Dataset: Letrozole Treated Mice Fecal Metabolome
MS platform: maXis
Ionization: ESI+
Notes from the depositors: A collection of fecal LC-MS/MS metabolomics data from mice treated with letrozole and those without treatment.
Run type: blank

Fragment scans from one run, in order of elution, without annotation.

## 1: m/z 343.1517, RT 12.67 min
95.0815 ... 9
105.0291 ... 100
106.0335 ... 20
128.0749 ... 7
163.0706 ... 51
182.1053 ... 7
317.1236 ... 9

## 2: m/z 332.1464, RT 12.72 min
91.0485 ... 17
105.0295 ... 82
106.0330 ... 7
125.0782 ... 5
149.0552 ... 100
150.0612 ... 12
177.0933 ... 4

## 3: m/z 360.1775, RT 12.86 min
90.9697 ... 7
105.0288 ... 100
105.0609 ... 7
106.0325 ... 13
163.0721 ... 44

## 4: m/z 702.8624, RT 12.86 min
158.9425 ... 5
186.1268 ... 12
200.9524 ... 5
205.0984 ... 7
213.9168 ... 6
226.9503 ... 77
234.0273 ... 8
268.9588 ... 6
295.2278 ... 6
333.0362 ... 6
338.1054 ... 7
362.9230 ... 26
365.1360 ... 100
367.2698 ... 7
409.7577 ... 6
430.9170 ... 10
557.0222 ... 7
589.8132 ... 6

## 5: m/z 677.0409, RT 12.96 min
337.1029 ... 45
338.1053 ... 4
365.1331 ... 100
366.1369 ... 13

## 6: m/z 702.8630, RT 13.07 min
133.0777 ... 5
158.9616 ... 10
163.0714 ... 17
218.9156 ... 4
226.9492 ... 40
259.9921 ... 4
338.0977 ... 5
362.9240 ... 15
365.1325 ... 100
393.1576 ... 4
503.3389 ... 5

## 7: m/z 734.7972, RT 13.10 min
158.9599 ... 19
159.1360 ... 7
176.9655 ... 5
216.9224 ... 5
226.9487 ... 100
263.2368 ... 5
306.2434 ... 5
306.9460 ... 6
327.0932 ... 5
336.9553 ... 5
337.1035 ... 11
362.9215 ... 8
379.9110 ... 6
429.2675 ... 6
463.1996 ... 5
463.7750 ... 6
476.9009 ... 7
563.3644 ... 7

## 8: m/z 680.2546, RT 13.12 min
337.1027 ... 45
338.1057 ... 8
365.1343 ... 100
366.1382 ... 25

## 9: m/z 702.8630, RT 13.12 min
158.9579 ... 16
163.0708 ... 10
226.9496 ... 50
243.9383 ... 4
337.1010 ... 8
362.9290 ... 10
365.1322 ... 100
365.8426 ... 5
389.2105 ... 4
412.3902 ... 4
496.3586 ... 4

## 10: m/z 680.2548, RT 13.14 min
337.1031 ... 46
338.1069 ... 9
365.1342 ... 100
366.1381 ... 24

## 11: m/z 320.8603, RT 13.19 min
122.0673 ... 4
164.9166 ... 6
180.1284 ... 4
184.8840 ... 12
213.1149 ... 8
214.1243 ... 9
217.1503 ... 7
226.0074 ... 4
238.1118 ... 8
279.1109 ... 6
304.1493 ... 5
319.1664 ... 100
319.2937 ... 6

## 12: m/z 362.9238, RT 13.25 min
90.9723 ... 22
105.0286 ... 100
105.0582 ... 12
106.0330 ... 7
148.0803 ... 7
153.1257 ... 8
158.9592 ... 16
163.0722 ... 44
218.0891 ... 5
222.0885 ... 5
224.0472 ... 7
236.1228 ... 6
237.1123 ... 11
318.1644 ... 6
320.1533 ... 7
323.1911 ... 9

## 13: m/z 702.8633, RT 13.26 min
158.9624 ... 16
226.9485 ... 100
294.9360 ... 5
362.9226 ... 19
363.9336 ... 6
365.1331 ... 27
430.9143 ... 12

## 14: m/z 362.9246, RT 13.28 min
78.0362 ... 10
105.0281 ... 100
106.0313 ... 11
147.0751 ... 5
158.9610 ... 12
163.0669 ... 13
164.0780 ... 7
184.8827 ... 6
194.0768 ... 6
278.1368 ... 6
279.1326 ... 4
347.1715 ... 7
361.1788 ... 6

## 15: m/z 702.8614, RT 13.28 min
90.9692 ... 4
158.9612 ... 22
226.9483 ... 100
294.8530 ... 5
294.9342 ... 5
337.1024 ... 6
362.9250 ... 20
365.1345 ... 53
430.9072 ... 14
449.9594 ... 5

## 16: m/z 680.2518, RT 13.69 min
337.1029 ... 50
338.1056 ... 13
365.1342 ... 100
366.1395 ... 30

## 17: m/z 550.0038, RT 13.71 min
113.9615 ... 14
115.9565 ... 14
133.9657 ... 17
191.0166 ... 8
233.0800 ... 8
337.1040 ... 100
338.1043 ... 43
339.1016 ... 8
380.9018 ... 11
446.7623 ... 9
451.7404 ... 9
470.9853 ... 14
483.2110 ... 11
508.9792 ... 9
510.9563 ... 7
514.2878 ... 7
514.7267 ... 7
522.2461 ... 9

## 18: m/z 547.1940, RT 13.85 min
115.9650 ... 7
149.0590 ... 6
233.0724 ... 11
233.1087 ... 8
337.1011 ... 100
338.1047 ... 11
359.8890 ... 6
365.1489 ... 10
412.8069 ... 6
417.0875 ... 6
431.5100 ... 7
451.5112 ... 9
454.7840 ... 9
468.9601 ... 9
491.4977 ... 11
503.9122 ... 6
526.9894 ... 6
545.2876 ... 8

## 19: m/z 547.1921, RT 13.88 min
151.9766 ... 12
233.0743 ... 26
285.0256 ... 8
337.1016 ... 100
338.1007 ... 24
371.0432 ... 7
399.0737 ... 6
401.0677 ... 7
401.8620 ... 8
440.8011 ... 8
446.7848 ... 6
447.7780 ... 7
452.7794 ... 7
464.0278 ... 8
485.1029 ... 6
505.7404 ... 6
516.8673 ... 7
527.9943 ... 7
